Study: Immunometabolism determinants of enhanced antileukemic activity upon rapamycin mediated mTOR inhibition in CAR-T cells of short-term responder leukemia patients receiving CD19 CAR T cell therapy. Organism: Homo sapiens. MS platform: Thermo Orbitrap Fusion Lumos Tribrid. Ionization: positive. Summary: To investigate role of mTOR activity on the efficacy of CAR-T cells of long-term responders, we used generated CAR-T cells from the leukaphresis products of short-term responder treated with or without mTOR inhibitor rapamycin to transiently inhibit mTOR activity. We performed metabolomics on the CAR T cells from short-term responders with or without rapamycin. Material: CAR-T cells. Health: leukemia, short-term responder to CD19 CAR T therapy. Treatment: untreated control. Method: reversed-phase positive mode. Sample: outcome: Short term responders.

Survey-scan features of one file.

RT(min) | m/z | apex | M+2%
16.88 | 306.8948 | 1.0e6 | -
16.88 | 238.9074 | 8.6e5 | -
16.88 | 811.6030 | 8.0e5 | -
16.88 | 434.2748 | 5.7e5 | -
16.88 | 346.1859 | 5.6e5 | -
16.88 | 785.5876 | 5.6e5 | -
16.89 | 112.5186 | 1.0e6 | -
16.89 | 756.5533 | 3.7e5 | -
16.90 | 180.1020 | 1.4e6 | -
16.90 | 174.9568 | 6.1e5 | -
16.91 | 113.0166 | 2.2e6 | -
16.91 | 361.8724 | 6.4e5 | -
16.91 | 125.9722 | 6.2e5 | -
16.91 | 386.8378 | 4.8e5 | -
16.91 | 240.9029 | 4.4e5 | -
16.91 | 223.1694 | 3.3e5 | -
16.92 | 112.5195 | 1.2e6 | -
16.92 | 334.9118 | 1.2e6 | -
16.92 | 257.9394 | 1.1e6 | -
16.92 | 147.9837 | 9.9e5 | -
16.92 | 101.0116 | 8.1e5 | -
16.92 | 105.9536 | 7.5e5 | -
16.92 | 161.9696 | 6.8e5 | -
16.92 | 259.9351 | 5.3e5 | -
16.92 | 153.0328 | 4.8e5 | -
16.92 | 145.9801 | 4.4e5 | -
16.92 | 422.2386 | 4.1e5 | -
16.93 | 293.8854 | 2.1e6 | -
16.93 | 123.0403 | 2.1e6 | -
16.93 | 188.9786 | 1.0e6 | -
16.93 | 145.9544 | 1.0e6 | -
16.93 | 131.5335 | 9.9e5 | -
16.93 | 117.9595 | 8.0e5 | -
16.93 | 359.8771 | 7.8e5 | -
16.93 | 110.0087 | 6.9e5 | -
16.93 | 116.9719 | 6.6e5 | -
16.93 | 295.8815 | 5.7e5 | -
16.93 | 138.0275 | 4.4e5 | -
16.93 | 128.0192 | 4.3e5 | -
16.93 | 101.0102 | 4.2e5 | -
16.93 | 142.9836 | 3.6e5 | -
16.94 | 207.0175 | 2.1e6 | -
16.94 | 100.0139 | 2.1e6 | -
16.94 | 156.9906 | 1.5e6 | -
16.94 | 142.9912 | 1.4e6 | -
16.94 | 111.5189 | 1.1e6 | -
16.94 | 185.9834 | 7.5e5 | -
16.94 | 209.0130 | 7.3e5 | -
16.94 | 311.8959 | 5.6e5 | -
16.94 | 161.0960 | 4.3e5 | -
16.94 | 298.9661 | 4.1e5 | -
16.94 | 229.1436 | 3.7e5 | -
16.94 | 113.5183 | 3.2e5 | -
16.94 | 349.1623 | 3.1e5 | -
16.95 | 332.9163 | 1.6e6 | -
16.95 | 165.9909 | 1.2e6 | -
16.95 | 158.9860 | 6.9e5 | -
16.95 | 284.9109 | 5.3e5 | -
16.95 | 167.9864 | 4.0e5 | -
16.95 | 378.2486 | 3.4e5 | -
16.95 | 455.4289 | 3.1e5 | -
16.96 | 101.5087 | 1.6e6 | -
16.96 | 100.0110 | 1.5e6 | -
16.96 | 112.5196 | 1.2e6 | -
16.96 | 143.9809 | 1.2e6 | -
16.96 | 140.9912 | 9.7e5 | -
16.96 | 114.0165 | 6.6e5 | -
16.96 | 152.0359 | 3.5e5 | -
16.96 | 190.9782 | 3.1e5 | -
16.97 | 115.9640 | 2.1e6 | -
16.97 | 120.0255 | 6.5e5 | -
16.97 | 300.8780 | 5.7e5 | -
16.97 | 421.8475 | 4.2e5 | -
16.97 | 287.0893 | 3.5e5 | -
16.97 | 368.8650 | 3.4e5 | -
16.97 | 489.2304 | 3.3e5 | -
16.98 | 108.5175 | 7.1e5 | -
16.98 | 291.9277 | 5.0e5 | -
16.98 | 312.3263 | 3.5e5 | -
16.98 | 177.0911 | 3.4e5 | -
16.99 | 275.9123 | 1.1e6 | -
16.99 | 255.9442 | 9.5e5 | -
16.99 | 369.3514 | 9.2e5 | -
16.99 | 758.5686 | 7.7e5 | -
16.99 | 399.2371 | 3.4e5 | -
16.99 | 364.1968 | 3.2e5 | -
17.00 | 239.9667 | 4.7e5 | -
17.00 | 112.9784 | 4.0e5 | -
17.00 | 419.1677 | 3.2e5 | -
17.01 | 139.0179 | 1.6e6 | -
17.01 | 111.0391 | 7.9e5 | -
17.01 | 143.9968 | 7.3e5 | -
17.01 | 140.9617 | 6.8e5 | -
17.01 | 314.9437 | 5.7e5 | -
17.01 | 154.0049 | 5.6e5 | -
17.01 | 235.1328 | 3.8e5 | -
17.01 | 575.3035 | 3.0e5 | -
17.01 | 321.1311 | 3.0e5 | -
17.01 | 454.4255 | 8.9e5 | -
17.01 | 445.2410 | 3.6e5 | -
